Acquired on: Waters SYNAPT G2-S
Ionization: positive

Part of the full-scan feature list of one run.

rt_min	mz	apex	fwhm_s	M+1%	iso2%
4.51	230.144	1.8e2	29	-	-
4.54	97.008	9.4e2	115	-	-
4.54	202.895	3.1e2	30	-	-
4.54	188.001	2.9e2	68	-	-
4.54	247.890	2.9e2	27	-	-
4.54	274.899	2.3e2	45	-	-
4.54	186.007	2.3e2	10	-	-
4.54	212.963	2.1e2	38	-	-
4.54	253.878	1.8e2	32	-	-
4.58	179.064	9.2e2	152	-	-
4.58	321.130	9.0e2	10	-	-
4.58	283.174	6.2e2	12	-	-
4.58	328.232	3.8e2	10	-	-
4.58	259.854	3.2e2	21	-	-
4.58	154.932	2.8e2	38	-	-
4.58	218.929	2.1e2	13	-	-
4.58	192.934	1.9e2	17	-	-
4.61	206.917	4.7e2	62	-	-
4.61	183.095	2.7e2	12	-	-
4.61	319.136	2.7e2	17	-	-
4.61	120.965	2.3e2	69	-	-
4.61	131.085	2.2e2	25	-	-
4.61	208.910	1.9e2	19	-	-
4.64	142.965	6.9e2	19	-	-
4.64	347.168	3.4e2	8	-	-
4.64	168.013	3.4e2	43	-	-
4.64	231.118	3.0e2	25	-	-
4.64	172.943	2.9e2	21	-	-
4.64	226.923	2.9e2	38	-	-
4.64	303.885	2.5e2	49	-	-
4.64	153.958	2.5e2	62	-	-
4.64	183.912	2.2e2	23	-	-
4.64	128.019	1.9e2	17	-	-
4.68	136.931	5.2e2	53	-	-
4.68	391.179	4.9e2	19	-	-
4.68	309.202	3.9e2	64	-	-
4.68	162.999	1.9e2	34	-	-
4.68	365.103	1.6e2	23	-	-
4.71	195.087	7.9e2	15	-	-
4.71	264.872	5.7e2	49	-	-
